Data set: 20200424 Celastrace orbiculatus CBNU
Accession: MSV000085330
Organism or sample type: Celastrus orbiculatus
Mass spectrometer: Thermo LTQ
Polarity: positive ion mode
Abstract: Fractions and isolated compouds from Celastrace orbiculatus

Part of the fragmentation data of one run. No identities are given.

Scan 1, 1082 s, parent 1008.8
m/z (Th);norm. int.
657.6;1.000
639.6;0.754
941.7;0.754
923.7;0.688
727.7;0.496
449.4;0.482
621.6;0.458
515.4;0.102
959.8;0.094
603.6;0.063

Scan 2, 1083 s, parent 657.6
m/z (Th);norm. int.
639.6;1.000
621.8;0.253
449.5;0.123
531.4;0.081
443.3;0.071
411.4;0.063
513.5;0.056
487.6;0.051
613.3;0.051
469.4;0.050

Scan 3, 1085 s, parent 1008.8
m/z (Th);norm. int.
657.5;1.000
941.8;0.935
639.5;0.924
923.8;0.706
727.7;0.532
449.4;0.490
621.5;0.467
515.5;0.102
671.5;0.088
531.4;0.086

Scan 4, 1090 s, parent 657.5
m/z (Th);norm. int.
639.6;1.000
621.7;0.167
443.4;0.135
429.4;0.112
425.5;0.102
315.2;0.064
595.5;0.063
449.2;0.062
469.3;0.042

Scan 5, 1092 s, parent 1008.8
m/z (Th);norm. int.
657.6;1.000
941.7;0.992
639.6;0.954
923.8;0.775
449.4;0.494
727.7;0.485
621.6;0.461
671.6;0.098
959.8;0.091
595.6;0.085

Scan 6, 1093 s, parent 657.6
m/z (Th);norm. int.
639.6;1.000
621.6;0.179
613.6;0.111
429.4;0.107
603.8;0.099
443.5;0.096
487.4;0.091
595.5;0.086
513.5;0.080
305.5;0.077

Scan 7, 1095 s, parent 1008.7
m/z (Th);norm. int.
657.5;1.000
941.7;0.893
639.6;0.883
923.8;0.723
727.6;0.538
449.4;0.454
621.5;0.379
515.4;0.099
531.4;0.077
959.7;0.073

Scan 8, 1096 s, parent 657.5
m/z (Th);norm. int.
639.7;1.000
621.5;0.211
449.3;0.117
429.4;0.115
595.6;0.111
451.3;0.075
531.5;0.056
321.3;0.053
603.6;0.048
389.3;0.042

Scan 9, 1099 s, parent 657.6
m/z (Th);norm. int.
639.7;1.000
621.6;0.149
577.6;0.112
443.6;0.108
429.5;0.071
579.6;0.066
469.5;0.061
535.7;0.053
613.7;0.045
513.5;0.045

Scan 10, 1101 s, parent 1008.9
m/z (Th);norm. int.
657.5;1.000
941.7;0.890
639.6;0.820
923.7;0.648
727.7;0.434
449.4;0.426
621.6;0.350
515.5;0.087
959.9;0.075
429.3;0.064

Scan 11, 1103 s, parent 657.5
m/z (Th);norm. int.
639.7;1.000
621.6;0.303
443.5;0.220
595.7;0.153
449.3;0.153
513.4;0.134
603.4;0.083
387.3;0.061
577.5;0.058
451.5;0.057

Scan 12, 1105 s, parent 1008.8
m/z (Th);norm. int.
657.5;1.000
639.6;0.826
941.7;0.773
923.8;0.528
449.4;0.494
727.6;0.478
621.5;0.380
959.8;0.097
531.5;0.089
671.7;0.075

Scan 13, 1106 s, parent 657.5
m/z (Th);norm. int.
639.6;1.000
621.5;0.129
469.5;0.126
425.5;0.123
449.5;0.090
443.5;0.087
613.7;0.054
561.5;0.050
429.5;0.050
577.7;0.047

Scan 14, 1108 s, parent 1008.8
m/z (Th);norm. int.
657.6;1.000
941.7;0.835
639.5;0.772
923.7;0.719
727.6;0.520
449.3;0.454
621.6;0.407
959.7;0.090
603.6;0.085
515.4;0.082

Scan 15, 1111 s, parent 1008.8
m/z (Th);norm. int.
657.6;1.000
941.8;0.833
639.6;0.816
923.8;0.701
449.3;0.494
727.7;0.453
621.6;0.424
959.8;0.102
515.5;0.091
941.1;0.079

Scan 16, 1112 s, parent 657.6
m/z (Th);norm. int.
639.6;1.000
621.6;0.278
449.4;0.111
443.5;0.090
595.5;0.077
603.5;0.075
425.5;0.075
613.6;0.064
453.2;0.054
445.3;0.051

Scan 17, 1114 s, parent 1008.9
m/z (Th);norm. int.
657.6;1.000
941.8;0.955
639.6;0.910
923.7;0.724
727.7;0.525
449.4;0.482
621.5;0.468
959.7;0.120
515.5;0.107
671.6;0.096

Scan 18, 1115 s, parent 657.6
m/z (Th);norm. int.
639.6;1.000
621.6;0.243
443.5;0.105
531.3;0.064
577.5;0.057
429.4;0.055
449.4;0.054
487.6;0.051
613.7;0.051
425.5;0.041

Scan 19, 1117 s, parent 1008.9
m/z (Th);norm. int.
657.6;1.000
639.6;0.846
941.7;0.797
923.7;0.711
449.4;0.469
727.7;0.407
621.5;0.373
595.8;0.094
515.4;0.082
959.7;0.079

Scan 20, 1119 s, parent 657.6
m/z (Th);norm. int.
639.5;1.000
621.7;0.203
449.5;0.116
429.5;0.090
443.5;0.057
451.4;0.053
205.2;0.049
287.3;0.046
425.5;0.043
247.0;0.042

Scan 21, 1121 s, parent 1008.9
m/z (Th);norm. int.
941.7;1.000
657.6;0.995
639.6;0.939
923.8;0.747
727.7;0.460
449.4;0.452
621.5;0.406
959.8;0.094
515.5;0.094
531.4;0.078

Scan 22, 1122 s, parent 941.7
m/z (Th);norm. int.
923.8;1.000
727.6;0.274
621.6;0.163
639.5;0.141
657.5;0.122
443.4;0.064
425.5;0.059
515.6;0.057
653.6;0.052

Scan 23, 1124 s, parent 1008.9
m/z (Th);norm. int.
657.5;1.000
639.5;0.864
941.7;0.791
923.8;0.575
727.7;0.420
621.6;0.398
449.4;0.382
959.8;0.109
515.5;0.083
443.5;0.073

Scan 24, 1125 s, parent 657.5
m/z (Th);norm. int.
639.6;1.000
621.6;0.201
443.5;0.107
429.4;0.076
449.3;0.065
513.5;0.060
425.5;0.057
451.6;0.055
469.5;0.052
387.6;0.047

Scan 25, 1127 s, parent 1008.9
m/z (Th);norm. int.
657.6;1.000
941.7;0.911
639.5;0.810
923.7;0.592
449.4;0.501
727.6;0.465
621.5;0.396
959.8;0.113
603.6;0.076
515.5;0.076

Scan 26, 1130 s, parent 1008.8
m/z (Th);norm. int.
657.6;1.000
639.5;0.967
941.7;0.938
923.8;0.799
449.3;0.547
727.6;0.507
621.5;0.367
959.7;0.150
671.6;0.094
443.5;0.084

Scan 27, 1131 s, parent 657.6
m/z (Th);norm. int.
639.6;1.000
621.5;0.215
425.5;0.109
613.6;0.092
449.3;0.068
443.5;0.056
565.5;0.047
469.6;0.047
263.3;0.046
495.4;0.045

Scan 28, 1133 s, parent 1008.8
m/z (Th);norm. int.
657.6;1.000
941.7;0.960
639.6;0.862
923.8;0.645
727.7;0.525
621.5;0.435
449.4;0.417
671.5;0.080
959.8;0.079
443.3;0.077

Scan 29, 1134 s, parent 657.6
m/z (Th);norm. int.
639.6;1.000
621.6;0.167
443.5;0.105
449.3;0.100
513.5;0.084
291.3;0.074
425.4;0.067
429.3;0.049
603.6;0.047

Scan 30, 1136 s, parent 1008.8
m/z (Th);norm. int.
657.5;1.000
639.5;0.913
941.7;0.772
923.7;0.619
727.6;0.524
621.6;0.406
449.3;0.402
595.6;0.083
959.7;0.077
515.3;0.072

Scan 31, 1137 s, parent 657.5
m/z (Th);norm. int.
639.6;1.000
621.7;0.155
443.3;0.105
603.3;0.088
449.4;0.074
513.5;0.058
533.5;0.056
613.6;0.055
469.6;0.055
595.6;0.053

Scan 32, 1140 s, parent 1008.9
m/z (Th);norm. int.
657.5;1.000
639.5;0.853
941.7;0.845
923.7;0.691
727.6;0.526
449.5;0.454
621.6;0.420
959.8;0.121
515.5;0.081
531.3;0.075

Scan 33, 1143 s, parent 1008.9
m/z (Th);norm. int.
657.5;1.000
941.7;0.923
639.6;0.850
923.8;0.754
449.3;0.468
727.6;0.461
621.6;0.437
959.8;0.093
429.4;0.091
515.5;0.085

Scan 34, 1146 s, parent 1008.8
m/z (Th);norm. int.
657.5;1.000
639.6;0.956
941.8;0.936
923.7;0.671
727.6;0.530
449.3;0.501
621.6;0.479
959.8;0.112
671.6;0.090
429.4;0.088

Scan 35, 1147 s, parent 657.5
m/z (Th);norm. int.
639.5;1.000
621.6;0.154
443.5;0.104
449.4;0.098
429.4;0.083
329.3;0.073
577.5;0.059
513.4;0.059
561.7;0.054
425.5;0.046

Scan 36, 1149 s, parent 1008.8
m/z (Th);norm. int.
657.6;1.000
941.7;0.873
639.5;0.867
923.7;0.666
727.7;0.503
449.4;0.438
621.5;0.421
443.4;0.088
515.4;0.083
531.3;0.077

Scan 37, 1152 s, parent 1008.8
m/z (Th);norm. int.
657.5;1.000
941.7;0.835
639.5;0.778
923.7;0.605
727.7;0.481
449.4;0.402
621.6;0.376
443.4;0.099
959.8;0.094
531.4;0.080

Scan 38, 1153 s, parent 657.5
m/z (Th);norm. int.
639.5;1.000
621.6;0.185
513.4;0.102
603.6;0.087
323.3;0.069
443.4;0.066
355.6;0.063
565.4;0.061
449.4;0.052
595.7;0.049

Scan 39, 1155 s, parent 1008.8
m/z (Th);norm. int.
639.6;1.000
657.5;0.977
941.7;0.965
923.7;0.714
449.4;0.532
727.7;0.480
621.6;0.438
959.8;0.090
431.5;0.088
603.6;0.078

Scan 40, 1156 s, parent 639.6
m/z (Th);norm. int.
621.6;1.000
577.5;0.147
451.5;0.136
469.6;0.118
603.7;0.107
595.6;0.104
425.4;0.075
371.4;0.059
513.5;0.050
417.4;0.049

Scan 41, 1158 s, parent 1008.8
m/z (Th);norm. int.
657.6;1.000
941.7;0.924
639.6;0.871
923.7;0.706
449.3;0.521
727.7;0.474
621.5;0.399
515.4;0.079
443.4;0.078
531.3;0.065

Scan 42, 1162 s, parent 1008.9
m/z (Th);norm. int.
657.6;1.000
941.7;0.955
639.5;0.865
923.8;0.684
727.7;0.521
449.4;0.487
621.5;0.392
959.7;0.121
443.5;0.083
531.3;0.074

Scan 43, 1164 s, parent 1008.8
m/z (Th);norm. int.
657.5;1.000
941.8;0.999
639.5;0.967
923.7;0.744
449.4;0.552
727.6;0.502
621.6;0.410
959.8;0.116
429.4;0.090
515.5;0.076

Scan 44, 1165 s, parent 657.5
m/z (Th);norm. int.
639.6;1.000
621.5;0.202
425.4;0.193
603.6;0.173
449.5;0.132
469.4;0.125
595.6;0.119
443.5;0.106
411.3;0.091
429.4;0.086

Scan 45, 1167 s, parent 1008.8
m/z (Th);norm. int.
941.8;1.000
657.6;0.935
639.5;0.874
923.7;0.651
449.3;0.457
727.7;0.454
621.6;0.452
515.4;0.087
959.8;0.079
671.6;0.079

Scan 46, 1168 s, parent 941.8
m/z (Th);norm. int.
923.8;1.000
727.6;0.309
639.6;0.232
621.7;0.090
425.4;0.073
515.5;0.060
497.3;0.048
319.3;0.041

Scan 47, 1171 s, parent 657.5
m/z (Th);norm. int.
639.6;1.000
621.6;0.189
449.5;0.113
443.5;0.070
425.5;0.056
489.6;0.053
251.2;0.052
565.7;0.045
529.6;0.043
319.3;0.041

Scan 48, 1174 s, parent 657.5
m/z (Th);norm. int.
639.6;1.000
621.6;0.161
443.5;0.104
449.3;0.098
613.5;0.087
429.3;0.054
425.6;0.045

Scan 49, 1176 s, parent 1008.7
m/z (Th);norm. int.
657.6;1.000
941.7;0.936
639.6;0.927
923.8;0.830
727.6;0.515
621.6;0.499
449.4;0.461
959.8;0.094
443.5;0.094
515.4;0.089

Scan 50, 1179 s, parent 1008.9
m/z (Th);norm. int.
657.5;1.000
941.7;0.992
639.6;0.968
923.7;0.770
449.4;0.557
727.6;0.502
621.6;0.482
959.8;0.129
671.6;0.107
515.5;0.096

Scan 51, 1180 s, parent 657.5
m/z (Th);norm. int.
639.6;1.000
621.7;0.165
425.5;0.154
443.3;0.143
429.4;0.106
449.5;0.096
411.6;0.091
603.6;0.072
275.3;0.059
311.3;0.058

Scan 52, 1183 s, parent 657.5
m/z (Th);norm. int.
639.5;1.000
621.6;0.172
531.6;0.106
449.4;0.102
443.4;0.061
513.5;0.060
277.1;0.050
613.7;0.050
469.3;0.047
579.6;0.045

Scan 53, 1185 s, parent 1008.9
m/z (Th);norm. int.
657.6;1.000
941.7;0.930
639.6;0.864
923.7;0.718
449.3;0.481
727.7;0.467
621.6;0.404
959.7;0.116
443.3;0.109
515.4;0.087

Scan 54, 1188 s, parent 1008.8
m/z (Th);norm. int.
657.6;1.000
941.7;0.964
639.6;0.918
923.7;0.728
727.7;0.506
449.3;0.479
621.6;0.459
959.7;0.097
515.5;0.092
531.4;0.090

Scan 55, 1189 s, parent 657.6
m/z (Th);norm. int.
639.5;1.000
621.7;0.270
449.5;0.113
443.5;0.103
186.6;0.074
595.5;0.070
429.6;0.067
371.2;0.067
513.5;0.066
291.2;0.056

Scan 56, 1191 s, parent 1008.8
m/z (Th);norm. int.
657.6;1.000
639.5;0.894
941.7;0.867
923.8;0.632
727.7;0.478
449.3;0.470
621.6;0.394
959.7;0.121
603.5;0.085
515.5;0.079

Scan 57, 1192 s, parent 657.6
m/z (Th);norm. int.
639.6;1.000
621.6;0.201
449.3;0.102
595.7;0.099
443.5;0.089
425.4;0.084
429.4;0.071
389.4;0.062
613.8;0.062
513.6;0.046

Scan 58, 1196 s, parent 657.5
m/z (Th);norm. int.
639.6;1.000
621.7;0.154
613.5;0.142
449.4;0.126
429.3;0.123
443.5;0.120
425.6;0.096
487.5;0.094
211.0;0.083
513.5;0.071

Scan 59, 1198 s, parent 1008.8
m/z (Th);norm. int.
657.6;1.000
941.7;0.969
639.5;0.851
923.7;0.651
727.7;0.523
449.4;0.471
621.5;0.415
515.4;0.092
959.9;0.092
531.4;0.079

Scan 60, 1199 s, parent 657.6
m/z (Th);norm. int.
639.6;1.000
621.5;0.207
443.4;0.122
449.4;0.081
515.4;0.065
429.5;0.064
513.6;0.059
613.5;0.054
585.7;0.052
561.6;0.047

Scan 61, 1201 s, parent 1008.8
m/z (Th);norm. int.
941.8;1.000
657.5;0.940
639.5;0.844
923.7;0.719
727.6;0.553
449.4;0.482
621.6;0.441
959.7;0.111
429.5;0.072
603.5;0.072

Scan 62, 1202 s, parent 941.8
m/z (Th);norm. int.
923.8;1.000
727.7;0.411
639.6;0.210
621.6;0.139
331.4;0.057
425.5;0.056
657.7;0.054
497.4;0.046
443.5;0.041

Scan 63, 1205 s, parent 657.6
m/z (Th);norm. int.
639.6;1.000
621.5;0.235
613.7;0.132
595.7;0.091
449.5;0.084
443.4;0.082
429.4;0.070
577.7;0.062
603.6;0.053
487.7;0.049

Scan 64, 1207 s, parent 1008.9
m/z (Th);norm. int.
657.5;1.000
941.8;0.952
639.6;0.930
923.7;0.730
727.7;0.492
449.3;0.488
621.5;0.439
959.8;0.098
515.5;0.096
443.3;0.093

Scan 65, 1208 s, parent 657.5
m/z (Th);norm. int.
639.6;1.000
621.6;0.181
449.4;0.115
425.4;0.096
443.4;0.093
613.7;0.080
513.6;0.069
319.2;0.060
429.6;0.058
331.5;0.058

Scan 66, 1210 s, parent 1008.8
m/z (Th);norm. int.
657.5;1.000
639.5;0.939
941.7;0.915
923.8;0.703
727.7;0.555
449.4;0.524
621.6;0.453
671.6;0.093
443.5;0.089
431.4;0.081

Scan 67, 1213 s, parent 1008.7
m/z (Th);norm. int.
657.6;1.000
941.7;0.931
639.5;0.854
923.7;0.743
449.3;0.484
727.6;0.464
621.5;0.380
959.8;0.097
515.5;0.082
671.5;0.078

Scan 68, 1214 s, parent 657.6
m/z (Th);norm. int.
639.5;1.000
621.6;0.265
469.4;0.119
449.3;0.098
515.6;0.085
331.4;0.081
531.5;0.079
513.5;0.066
443.3;0.065
613.7;0.055

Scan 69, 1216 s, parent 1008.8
m/z (Th);norm. int.
657.5;1.000
639.6;0.907
941.8;0.901
923.8;0.735
727.6;0.473
449.4;0.466
621.6;0.402
959.7;0.088
531.4;0.084
515.5;0.078

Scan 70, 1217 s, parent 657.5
m/z (Th);norm. int.
639.6;1.000
621.6;0.175
429.5;0.110
449.5;0.098
595.7;0.082
411.4;0.068
603.6;0.062
443.4;0.055
469.3;0.055
577.7;0.052

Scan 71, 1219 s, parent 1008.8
m/z (Th);norm. int.
657.5;1.000
941.7;0.984
639.5;0.814
923.7;0.710
727.7;0.553
449.3;0.441
621.6;0.434
959.8;0.101
443.4;0.096
595.6;0.092

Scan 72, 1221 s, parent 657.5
m/z (Th);norm. int.
639.6;1.000
621.5;0.146
595.7;0.105
487.5;0.074
429.5;0.067
443.8;0.056
469.5;0.056
449.4;0.053
613.7;0.046
443.2;0.043

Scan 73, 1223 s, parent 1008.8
m/z (Th);norm. int.
657.6;1.000
941.7;0.933
639.5;0.910
923.8;0.565
727.7;0.470
449.4;0.423
621.5;0.378
515.4;0.105
959.8;0.088
531.4;0.078

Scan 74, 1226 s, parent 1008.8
m/z (Th);norm. int.
657.6;1.000
639.5;0.869
941.7;0.847
923.9;0.612
727.6;0.487
621.6;0.462
449.4;0.439
515.4;0.103
959.7;0.088
531.4;0.070

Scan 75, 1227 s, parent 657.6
m/z (Th);norm. int.
639.6;1.000
621.6;0.108
469.5;0.105
513.4;0.080
389.4;0.069
429.6;0.066
449.3;0.062
415.5;0.060
287.4;0.055
595.6;0.051

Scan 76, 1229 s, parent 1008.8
m/z (Th);norm. int.
657.5;1.000
941.8;0.948
639.5;0.856
923.8;0.666
449.3;0.510
727.6;0.444
621.5;0.407
959.7;0.104
603.7;0.098
531.4;0.076

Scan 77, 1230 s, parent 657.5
m/z (Th);norm. int.
639.6;1.000
621.5;0.196
449.4;0.111
613.7;0.085
595.6;0.056
443.5;0.055
289.1;0.052
583.6;0.044
469.6;0.041
513.4;0.041

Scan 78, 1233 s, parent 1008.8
m/z (Th);norm. int.
657.5;1.000
941.7;0.865
639.5;0.840
923.7;0.638
727.6;0.429
449.4;0.428
621.6;0.398
959.8;0.079
531.4;0.077
497.5;0.072

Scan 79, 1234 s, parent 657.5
m/z (Th);norm. int.
639.5;1.000
621.5;0.147
425.5;0.135
531.4;0.073
613.6;0.066
449.3;0.058
319.2;0.057
469.5;0.056
429.5;0.055
513.4;0.049

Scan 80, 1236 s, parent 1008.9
m/z (Th);norm. int.
657.5;1.000
639.5;0.920
941.7;0.803
923.7;0.706
449.4;0.552
727.6;0.452
621.5;0.440
959.7;0.086
603.6;0.083
443.4;0.074

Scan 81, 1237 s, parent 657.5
m/z (Th);norm. int.
639.7;1.000
621.6;0.254
449.4;0.132
595.7;0.089
425.5;0.088
513.5;0.088
443.5;0.074
613.6;0.073
577.6;0.070
603.5;0.070

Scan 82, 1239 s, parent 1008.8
m/z (Th);norm. int.
657.6;1.000
639.5;0.820
941.8;0.791
923.7;0.702
727.6;0.475
449.4;0.438
621.6;0.347
959.7;0.106
941.2;0.097
443.5;0.089

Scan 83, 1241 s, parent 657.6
m/z (Th);norm. int.
639.6;1.000
443.4;0.321
621.6;0.236
613.5;0.146
425.4;0.120
449.4;0.106
429.3;0.083
251.1;0.077
559.5;0.068
531.2;0.067

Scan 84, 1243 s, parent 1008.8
m/z (Th);norm. int.
657.6;1.000
639.6;0.868
941.9;0.724
923.7;0.690
727.6;0.429
621.6;0.406
449.3;0.400
959.8;0.113
671.7;0.108
431.4;0.077

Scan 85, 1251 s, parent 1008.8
m/z (Th);norm. int.
657.6;1.000
639.5;0.950
941.8;0.940
923.8;0.727
449.4;0.566
727.6;0.519
621.5;0.483
959.7;0.105
443.5;0.101
671.7;0.087

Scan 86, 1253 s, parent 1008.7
m/z (Th);norm. int.
657.5;1.000
941.8;0.752
639.6;0.708
923.7;0.642
727.5;0.416
449.4;0.389
621.7;0.348
671.5;0.104
515.5;0.101
443.5;0.096

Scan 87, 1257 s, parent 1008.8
m/z (Th);norm. int.
657.5;1.000
639.6;0.829
923.7;0.828
941.8;0.799
449.3;0.607
621.5;0.535
727.6;0.470
671.6;0.104
603.5;0.093
959.8;0.085

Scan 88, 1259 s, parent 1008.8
m/z (Th);norm. int.
657.6;1.000
639.6;0.925
941.7;0.872
923.7;0.698
727.7;0.597
449.4;0.469
621.6;0.438
959.9;0.126
515.5;0.106
431.4;0.073

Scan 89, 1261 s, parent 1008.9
m/z (Th);norm. int.
657.5;1.000
639.6;0.881
941.7;0.848
923.8;0.708
621.5;0.436
727.6;0.381
449.4;0.368
671.5;0.104
603.6;0.088
515.4;0.082

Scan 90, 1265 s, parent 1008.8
m/z (Th);norm. int.
657.6;1.000
941.8;0.869
639.5;0.837
923.7;0.734
449.4;0.476
727.6;0.434
621.6;0.369
515.5;0.130
603.5;0.129
443.3;0.081

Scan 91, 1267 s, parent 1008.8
m/z (Th);norm. int.
657.6;1.000
941.8;0.963
639.6;0.958
923.8;0.684
727.7;0.553
449.4;0.519
621.6;0.350
959.7;0.133
603.6;0.107
429.5;0.096

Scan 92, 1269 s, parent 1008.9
m/z (Th);norm. int.
657.6;1.000
941.7;0.934
639.6;0.861
923.8;0.667
727.5;0.574
449.3;0.452
621.6;0.412
531.3;0.106
515.5;0.104
959.8;0.085

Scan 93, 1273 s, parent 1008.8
m/z (Th);norm. int.
941.8;1.000
657.6;0.972
639.7;0.788
923.8;0.681
727.6;0.465
449.4;0.458
621.6;0.456
431.3;0.109
959.8;0.104
531.3;0.095

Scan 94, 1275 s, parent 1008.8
m/z (Th);norm. int.
657.5;1.000
639.7;0.841
923.8;0.740
941.8;0.716
727.7;0.598
449.4;0.528
621.6;0.427
959.9;0.124
603.6;0.105
531.4;0.084

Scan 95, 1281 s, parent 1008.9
m/z (Th);norm. int.
639.6;1.000
657.5;0.954
941.8;0.884
923.8;0.731
727.6;0.535
449.4;0.493
621.5;0.422
603.6;0.116
515.3;0.097
671.6;0.093

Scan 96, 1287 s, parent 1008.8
m/z (Th);norm. int.
657.6;1.000
941.7;0.887
639.5;0.824
923.7;0.673
449.4;0.536
727.6;0.486
621.6;0.425
515.3;0.135
603.7;0.111
531.3;0.094

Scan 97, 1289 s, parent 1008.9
m/z (Th);norm. int.
657.5;1.000
941.9;0.993
639.5;0.753
923.8;0.746
727.6;0.482
621.7;0.438
449.4;0.434
603.5;0.086
941.2;0.085
671.7;0.085

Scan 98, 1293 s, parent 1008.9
m/z (Th);norm. int.
941.8;1.000
639.5;0.979
657.6;0.956
923.8;0.731
727.6;0.496
449.4;0.468
621.6;0.399
603.6;0.129
959.9;0.114
671.5;0.097

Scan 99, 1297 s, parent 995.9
m/z (Th);norm. int.
711.5;1.000
951.9;0.631
629.6;0.259
712.6;0.246
953.0;0.224
729.6;0.204
667.6;0.166
945.9;0.079
963.8;0.076
585.7;0.074

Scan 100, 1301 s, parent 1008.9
m/z (Th);norm. int.
657.6;1.000
639.5;0.916
923.8;0.684
941.7;0.642
621.7;0.453
449.3;0.414
727.7;0.338
959.8;0.117
443.4;0.102
577.7;0.074

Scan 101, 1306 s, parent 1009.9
m/z (Th);norm. int.
942.8;1.000
924.7;0.690
658.6;0.572
640.5;0.455
728.7;0.439
449.3;0.379
639.6;0.379
657.6;0.312
622.7;0.291
450.5;0.166

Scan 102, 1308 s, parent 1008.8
m/z (Th);norm. int.
639.5;1.000
941.8;0.987
657.5;0.868
923.7;0.850
449.4;0.735
621.6;0.549
727.7;0.441
595.6;0.143
959.7;0.141
443.5;0.125

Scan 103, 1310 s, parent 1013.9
m/z (Th);norm. int.
995.9;1.000
996.9;0.395
969.9;0.131
970.9;0.069
729.6;0.056

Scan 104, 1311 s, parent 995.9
m/z (Th);norm. int.
711.6;1.000
951.9;0.658
629.5;0.292
952.9;0.276
712.7;0.237
667.7;0.197
729.7;0.182
963.8;0.111
585.7;0.096
964.9;0.092

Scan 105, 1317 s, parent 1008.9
m/z (Th);norm. int.
657.6;1.000
923.7;0.861
941.7;0.729
639.6;0.715
449.5;0.479
727.6;0.468
621.5;0.337
959.6;0.119
671.7;0.110
781.8;0.106

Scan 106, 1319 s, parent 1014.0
m/z (Th);norm. int.
995.9;1.000
996.9;0.480
969.9;0.162
970.9;0.095
729.7;0.053
963.9;0.048

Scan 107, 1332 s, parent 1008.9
m/z (Th);norm. int.
657.6;1.000
941.7;0.889
639.5;0.710
923.8;0.572
449.4;0.466
727.6;0.386
621.7;0.378
443.4;0.106
959.7;0.104
515.3;0.088

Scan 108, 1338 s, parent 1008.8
m/z (Th);norm. int.
639.6;1.000
657.6;0.982
941.8;0.753
923.7;0.520
727.6;0.513
449.4;0.472
621.6;0.427
941.1;0.156
515.4;0.103
959.8;0.090

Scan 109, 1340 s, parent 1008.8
m/z (Th);norm. int.
639.6;1.000
941.8;0.945
657.6;0.836
923.8;0.652
727.5;0.499
449.4;0.421
621.6;0.394
443.5;0.112
959.7;0.100
531.5;0.073

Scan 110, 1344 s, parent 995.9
m/z (Th);norm. int.
711.6;1.000
951.9;0.581
629.5;0.284
712.7;0.221
667.6;0.179
953.0;0.163
729.6;0.154
963.8;0.140
585.7;0.109
964.9;0.070

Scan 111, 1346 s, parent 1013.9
m/z (Th);norm. int.
995.9;1.000
996.9;0.456
970.0;0.141
971.0;0.073
963.8;0.063
729.6;0.059

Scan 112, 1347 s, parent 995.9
m/z (Th);norm. int.
711.6;1.000
951.9;0.598
629.6;0.223
712.6;0.221
952.9;0.178
963.9;0.153
729.6;0.139
667.7;0.138
585.7;0.121
945.9;0.071

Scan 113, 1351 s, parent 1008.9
m/z (Th);norm. int.
657.5;1.000
941.6;0.800
923.8;0.770
639.6;0.740
727.6;0.544
621.6;0.476
449.3;0.381
443.4;0.119
959.7;0.091
431.4;0.081

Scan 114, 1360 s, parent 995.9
m/z (Th);norm. int.
711.6;1.000
951.9;0.393
629.6;0.294
712.7;0.187
963.9;0.172
729.7;0.158
667.7;0.156
585.7;0.146
952.9;0.146
693.7;0.053

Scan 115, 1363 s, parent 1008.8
m/z (Th);norm. int.
657.6;1.000
639.7;0.629
941.8;0.585
923.7;0.527
727.6;0.453
449.4;0.395
621.6;0.373
431.0;0.103
941.1;0.082
577.5;0.078

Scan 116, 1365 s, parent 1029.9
m/z (Th);norm. int.
1011.8;1.000
985.9;0.583
1013.0;0.344
997.9;0.313
987.0;0.312
979.9;0.271
999.0;0.136
745.6;0.115
980.7;0.113
783.8;0.046

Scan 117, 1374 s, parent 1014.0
m/z (Th);norm. int.
995.9;1.000
996.9;0.384
969.9;0.139
971.0;0.083
963.9;0.043
729.6;0.042

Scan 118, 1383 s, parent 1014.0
m/z (Th);norm. int.
995.9;1.000
997.0;0.509
969.9;0.149
971.0;0.098
729.6;0.069
963.9;0.043
